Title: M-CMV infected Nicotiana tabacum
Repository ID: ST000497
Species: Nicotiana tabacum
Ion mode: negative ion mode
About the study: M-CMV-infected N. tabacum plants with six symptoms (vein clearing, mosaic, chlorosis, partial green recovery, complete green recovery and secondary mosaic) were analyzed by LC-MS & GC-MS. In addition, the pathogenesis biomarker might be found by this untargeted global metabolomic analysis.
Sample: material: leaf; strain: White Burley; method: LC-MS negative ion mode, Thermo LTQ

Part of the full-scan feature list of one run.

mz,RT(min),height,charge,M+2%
272.2,2.15,1.1e3,-,-
301.1,2.15,7.2e2,-,-
313.2,2.15,6.6e2,-,-
279.3,2.15,6.5e2,-,-
881.5,2.15,5.1e2,-,-
231.1,2.16,2.5e3,-,-
331.2,2.16,1.9e3,1,-
307.9,2.16,1.7e3,1,30
859.3,2.16,1.4e3,1,-
895.4,2.16,1.3e3,-,-
447.3,2.16,7.9e2,-,-
539.5,2.16,7.7e2,-,-
273.1,2.16,7.2e2,-,-
395.3,2.16,6.9e2,-,-
240.1,2.16,6.8e2,-,-
258.2,2.17,4.5e3,-,-
647.5,2.17,4.4e3,-,-
292.2,2.17,3.9e3,1,-
201.3,2.17,3.6e3,1,-
414.4,2.17,2.7e3,-,-
248.1,2.17,2.4e3,-,-
302.1,2.17,2.4e3,1,-
244.1,2.17,1.9e3,-,-
222.2,2.17,1.6e3,-,-
263.1,2.17,1.5e3,-,-
246.1,2.17,1.4e3,-,-
230.1,2.17,1.3e3,-,-
373.1,2.17,1.1e3,-,-
872.5,2.17,1.1e3,-,-
322.1,2.17,9.9e2,-,-
446.3,2.17,9.5e2,-,-
646.8,2.17,9.2e2,-,-
516.6,2.17,9.1e2,-,-
304.0,2.17,9.0e2,-,-
357.1,2.17,8.1e2,-,-
280.1,2.17,6.9e2,-,-
388.3,2.17,6.0e2,-,-
281.8,2.17,5.8e2,-,-
563.4,2.17,5.3e2,-,-
662.8,2.17,5.3e2,-,-
438.3,2.18,3.5e3,-,-
454.1,2.18,3.2e3,-,-
271.1,2.18,2.5e3,-,-
663.4,2.18,2.3e3,-,-
111.1,2.18,1.5e3,-,-
451.3,2.18,1.3e3,1,-
321.3,2.18,1.1e3,-,-
880.5,2.18,1.1e3,-,-
307.2,2.18,1.0e3,-,-
252.2,2.18,1.0e3,-,-
383.3,2.18,9.4e2,-,-
262.2,2.18,9.2e2,-,-
382.1,2.18,9.0e2,-,-
878.6,2.18,7.4e2,-,-
381.3,2.18,6.9e2,-,-
405.3,2.18,6.7e2,-,-
370.0,2.18,6.1e2,-,-
376.3,2.18,5.9e2,-,-
384.2,2.18,5.9e2,-,-
477.3,2.18,5.4e2,-,-
448.3,2.18,5.2e2,-,-
238.1,2.18,5.1e2,-,-
379.1,2.18,5.1e2,-,-
220.2,2.18,1.6e3,-,-
279.2,2.18,1.4e3,-,-
396.2,2.18,1.1e3,1,29
278.2,2.18,1.1e3,-,-
549.2,2.18,9.9e2,1,-
412.2,2.18,9.6e2,-,-
264.2,2.18,8.6e2,-,-
383.6,2.18,8.3e2,-,-
478.4,2.18,7.7e2,-,-
409.3,2.18,5.8e2,-,-
291.2,2.18,5.4e2,-,-
386.3,2.19,2.2e3,-,-
340.0,2.19,1.3e3,-,-
335.1,2.19,8.8e2,-,-
434.3,2.19,5.7e2,-,-
245.1,2.20,2.7e3,-,-
290.1,2.20,5.4e2,-,-
485.3,2.20,5.1e2,-,-
423.1,2.22,1.8e3,1,-
377.1,2.22,5.7e2,-,-
180.0,2.22,2.1e3,-,-
411.2,2.23,1.0e3,-,-
132.2,2.24,2.7e3,-,-
288.9,2.24,2.6e3,-,-
365.2,2.24,7.7e2,-,-
412.4,2.24,5.5e2,-,-
389.2,2.25,7.7e2,-,-
286.3,2.25,5.9e2,-,-
90.2,2.26,2.2e3,-,-
268.1,2.26,1.0e3,-,-
361.3,2.26,7.3e2,-,-
251.0,2.27,2.0e3,-,-
417.3,2.27,1.7e3,1,-
555.2,2.27,5.6e2,-,-
513.2,2.27,5.2e2,-,-
461.2,2.28,1.3e3,-,-
315.1,2.28,1.1e3,-,-
363.2,2.28,9.5e2,-,-
270.2,2.28,8.9e2,-,-
258.5,2.28,5.5e2,-,-
314.4,2.28,5.3e2,-,-
337.2,2.28,2.7e3,1,-
431.2,2.28,2.6e3,1,-
407.2,2.28,2.4e3,1,19
350.2,2.28,1.6e3,-,-
390.1,2.28,1.6e3,-,-
218.1,2.28,1.5e3,-,-
414.1,2.28,1.2e3,-,-
141.0,2.28,1.2e3,-,-
277.1,2.28,1.2e3,-,-
453.1,2.28,8.5e2,-,-
404.2,2.28,8.1e2,-,-
406.1,2.28,7.5e2,-,-
331.2,2.28,5.5e2,-,-
192.9,2.29,2.2e3,-,-
317.1,2.29,1.1e3,-,-
415.2,2.29,1.0e3,-,-
388.3,2.29,7.7e2,-,-
385.1,2.30,2.2e3,1,20
336.1,2.30,2.0e3,-,-
591.9,2.30,1.3e3,-,-
321.2,2.30,1.3e3,-,-
330.1,2.30,5.2e2,-,-
215.1,2.31,2.8e3,-,-
455.2,2.31,1.4e3,-,-
391.1,2.31,8.5e2,-,-
320.3,2.31,5.9e2,-,-
393.2,2.32,2.8e3,1,-
343.1,2.32,8.2e2,-,-
226.1,2.32,6.6e2,-,-
254.5,2.33,2.6e3,-,-
192.2,2.33,1.4e3,-,-
629.2,2.33,5.9e2,-,-
491.3,2.33,5.6e2,-,-
784.3,2.33,2.4e3,-,-
289.1,2.33,1.4e3,1,-
375.1,2.33,9.4e2,1,-
361.1,2.33,9.3e2,-,-
333.2,2.33,7.3e2,-,-
539.3,2.33,7.0e2,-,-
463.3,2.33,5.1e2,-,-
417.3,2.34,1.9e3,1,-
462.2,2.34,9.5e2,-,-
684.3,2.34,8.1e2,1,-
349.2,2.35,2.6e3,-,-
96.2,2.35,1.3e3,-,-
265.2,2.35,1.0e3,-,-
278.5,2.35,7.6e2,-,-
272.2,2.35,6.3e2,-,-
236.3,2.36,1.1e3,-,-
450.2,2.37,2.4e3,1,-
458.2,2.37,1.5e3,1,-
229.1,2.37,1.2e3,-,-
413.1,2.37,6.8e2,-,-
445.2,2.37,6.6e2,-,-
548.2,2.37,5.4e2,-,-
377.2,2.38,7.8e2,-,-
471.2,2.38,9.1e2,-,-
472.1,2.38,5.1e2,-,-
367.2,2.39,3.6e3,-,-
431.2,2.39,3.1e3,1,-
390.1,2.39,2.6e3,1,21
414.0,2.39,1.9e3,1,-
419.2,2.39,1.6e3,1,-
404.2,2.39,1.4e3,-,-
356.3,2.39,1.2e3,-,-
406.2,2.39,1.2e3,-,-
405.2,2.39,8.2e2,-,-
467.8,2.39,5.9e2,-,-
567.6,2.39,5.6e2,-,-
90.3,2.40,4.2e3,-,-
323.0,2.40,1.5e3,1,-
386.1,2.40,1.4e3,-,-
430.4,2.40,8.9e2,-,-
446.2,2.40,7.8e2,-,-
362.2,2.41,1.2e3,-,-
359.2,2.41,1.1e3,-,-
363.2,2.41,1.1e3,-,-
321.2,2.41,9.4e2,-,-
345.2,2.41,8.5e2,-,-
322.3,2.41,5.8e2,-,-
335.2,2.41,5.8e2,-,-
364.3,2.41,5.7e2,-,-
501.1,2.41,5.1e2,1,-
338.1,2.42,1.7e3,1,-
524.2,2.42,1.2e3,1,-
486.2,2.43,1.4e3,1,-
441.2,2.43,8.9e2,-,-
442.4,2.43,6.8e2,-,-
433.1,2.44,1.4e3,-,-
486.4,2.44,1.4e3,1,-
307.2,2.44,1.1e3,-,-
178.3,2.45,1.2e3,-,-
399.2,2.45,9.4e2,-,-
818.9,2.45,7.8e2,-,-
581.2,2.45,5.3e2,-,-
421.1,2.46,4.3e3,1,14
238.9,2.46,1.9e3,-,-
298.2,2.46,8.3e2,-,-
344.2,2.46,7.6e2,-,-
306.2,2.46,5.8e2,-,-
311.2,2.46,5.4e2,-,-
258.2,2.46,5.1e2,-,-
235.0,2.47,1.2e3,-,-
431.3,2.47,1.0e3,-,-
533.1,2.47,6.8e2,-,-
372.5,2.47,5.8e2,-,-
515.0,2.48,1.9e3,1,-
393.2,2.48,9.9e2,-,-
317.5,2.48,5.6e2,-,-
409.4,2.48,5.6e2,-,-
284.3,2.49,2.1e3,-,-
397.2,2.49,9.8e2,-,-
537.2,2.49,5.6e2,-,-
414.0,2.49,1.2e3,-,-
373.2,2.49,1.1e3,-,-
391.1,2.49,9.5e2,-,-
259.1,2.49,7.3e2,-,-
432.3,2.49,6.0e2,-,-
702.9,2.49,5.8e2,1,-
358.4,2.49,5.7e2,-,-
282.2,2.49,5.7e2,-,-
745.2,2.49,5.1e2,-,-
417.3,2.50,2.4e3,1,-
413.3,2.50,8.8e2,-,-
275.1,2.50,5.7e2,-,-
430.0,2.51,9.7e2,-,-
416.2,2.51,7.2e2,-,-
521.2,2.52,2.4e3,1,-
493.2,2.52,5.6e2,-,-
327.1,2.52,5.3e2,-,-
608.5,2.52,5.1e2,-,-
356.2,2.53,8.9e2,-,-
335.2,2.54,6.0e2,-,-
395.2,2.54,5.2e2,-,-
344.3,2.54,1.0e3,-,-
439.3,2.54,8.4e2,1,-
258.7,2.54,6.8e2,-,-
140.1,2.54,6.1e2,-,-
261.1,2.55,2.6e3,1,-
397.1,2.55,2.1e3,1,-
250.9,2.55,1.2e3,-,-
367.1,2.55,1.2e3,-,-
753.3,2.55,5.8e2,-,-
714.4,2.55,5.2e2,-,-
361.2,2.56,2.1e3,-,-
433.1,2.56,1.5e3,1,-
368.1,2.56,7.9e2,-,-
392.9,2.56,5.5e2,-,-
365.2,2.57,1.6e3,-,-
416.0,2.57,8.0e2,-,-
587.0,2.57,5.2e2,-,-
570.6,2.58,7.6e2,-,-
499.3,2.59,2.4e3,1,14
419.3,2.60,9.3e2,-,-
405.1,2.60,3.0e3,1,-
412.3,2.60,5.2e2,-,-
298.2,2.60,5.1e2,-,-
214.1,2.61,3.2e3,-,-
553.1,2.61,8.0e2,-,-
447.0,2.61,5.1e2,-,-
215.1,2.62,1.8e3,1,-
371.1,2.63,2.4e3,-,-
387.1,2.63,1.2e3,-,-
265.2,2.63,1.0e3,-,-
351.2,2.63,8.4e2,-,-
429.2,2.63,7.0e2,-,-
252.0,2.64,1.3e3,-,-
375.3,2.64,7.3e2,-,-
438.8,2.64,5.8e2,-,-
111.1,2.65,1.9e3,-,-
463.3,2.65,1.3e3,1,-
354.9,2.65,1.0e3,-,-
523.3,2.65,9.7e2,-,-
370.3,2.65,8.8e2,-,-
311.1,2.65,8.5e2,-,-
301.2,2.65,6.8e2,-,-
354.2,2.65,5.9e2,-,-
435.3,2.66,1.3e3,1,-
335.2,2.66,8.4e2,-,-
409.2,2.66,5.8e2,-,-
243.1,2.66,1.7e3,-,-
258.3,2.66,6.7e2,-,-
641.6,2.66,5.2e2,-,-
467.3,2.67,2.5e3,1,-
365.2,2.67,2.0e3,1,-
473.6,2.67,5.2e2,-,-
127.0,2.68,2.8e3,-,-
341.1,2.68,1.1e3,-,-
481.2,2.68,6.4e2,-,-
359.0,2.68,6.1e2,-,-
358.2,2.68,5.2e2,-,-
465.3,2.69,1.5e3,1,-
407.1,2.69,1.4e3,1,-
431.2,2.69,1.4e3,-,-
222.2,2.69,9.9e2,-,-
357.1,2.69,8.1e2,-,-
517.1,2.69,6.5e2,-,-
516.3,2.69,5.6e2,-,-
619.1,2.70,9.0e2,1,-
437.2,2.70,7.2e2,-,-
691.2,2.70,5.5e2,-,-
235.1,2.71,4.0e3,-,-
271.1,2.71,1.7e3,-,-
618.7,2.71,1.3e3,-,-
475.2,2.71,6.4e2,-,-
305.0,2.71,2.3e3,-,-
415.1,2.71,1.8e3,1,-
458.3,2.71,1.1e3,-,-
324.2,2.71,8.0e2,-,-
460.3,2.71,6.8e2,-,-
480.4,2.71,6.0e2,-,-
363.2,2.72,6.1e2,-,-
345.2,2.73,1.2e3,-,-
316.2,2.73,7.1e2,-,-
346.3,2.73,5.3e2,-,-
389.2,2.74,2.7e3,1,-
236.8,2.74,2.5e3,-,-
417.3,2.74,1.3e3,-,-
443.4,2.74,5.1e2,-,-
367.2,2.75,4.1e3,1,-
243.1,2.75,2.9e3,1,-
318.6,2.75,1.8e3,-,-
178.2,2.75,1.4e3,-,-
237.1,2.75,1.4e3,-,-
350.3,2.75,9.4e2,-,-
471.3,2.75,9.3e2,-,-
259.0,2.75,8.6e2,-,-
426.9,2.75,5.9e2,-,-
413.0,2.75,5.7e2,-,-
351.2,2.76,1.2e3,1,30
535.4,2.76,6.0e2,-,-
347.2,2.77,2.0e3,1,-
291.1,2.77,1.3e3,1,-
486.5,2.77,5.7e2,-,-
521.2,2.77,5.5e2,1,-
500.9,2.77,1.9e3,-,-
533.3,2.77,6.1e2,-,-
449.3,2.77,5.7e2,-,-
430.3,2.77,5.4e2,-,-
565.4,2.77,5.3e2,1,-
581.2,2.77,5.2e2,-,-
494.3,2.78,9.5e2,-,-
395.1,2.79,2.6e3,-,-
549.1,2.79,1.8e3,1,-
441.0,2.79,1.3e3,1,-
96.2,2.80,2.0e3,-,-
236.4,2.80,1.3e3,-,-
206.2,2.80,1.0e3,-,-
462.3,2.80,6.8e2,-,-
204.2,2.80,5.5e2,-,-
675.3,2.81,5.3e2,-,-
720.2,2.81,5.1e2,-,-
697.0,2.82,3.6e3,1,-
329.1,2.82,2.4e3,-,-
293.1,2.82,1.2e3,1,-
370.3,2.82,7.6e2,-,-
535.2,2.82,5.3e2,-,-
250.2,2.82,1.3e3,-,-
471.2,2.82,5.1e2,-,-
203.1,2.83,2.6e3,-,-
453.3,2.83,1.8e3,1,-
425.1,2.83,1.3e3,1,30
394.2,2.83,9.5e2,-,-
265.0,2.83,7.4e2,-,-
258.4,2.83,6.6e2,-,-
843.3,2.83,5.3e2,-,-
389.2,2.84,2.0e3,1,-
401.1,2.84,1.0e3,1,-
639.4,2.84,6.0e2,1,-
84.1,2.84,5.1e2,-,-
395.1,2.85,1.9e3,-,-
247.1,2.85,1.0e3,-,-
248.1,2.85,6.4e2,-,-
487.3,2.85,5.4e2,-,-
263.1,2.86,3.0e3,-,-
807.2,2.86,1.8e3,-,-
303.2,2.86,1.6e3,-,-
479.3,2.86,1.1e3,-,-
273.1,2.86,7.4e2,-,-
313.2,2.86,6.8e2,-,-
304.4,2.86,6.2e2,-,-
412.4,2.86,5.2e2,-,-
435.1,2.87,2.2e3,-,-
473.1,2.87,9.1e2,1,-
326.3,2.87,5.8e2,-,-
250.8,2.87,1.6e3,-,-
515.5,2.87,6.4e2,-,-
514.4,2.87,5.5e2,-,-
260.2,2.88,2.0e3,-,-
228.3,2.88,1.1e3,-,-
413.1,2.88,9.4e2,-,-
220.5,2.88,8.3e2,-,-
405.1,2.88,7.5e2,-,-
295.2,2.88,7.2e2,-,-
414.3,2.88,7.1e2,-,-
142.1,2.88,6.6e2,-,-
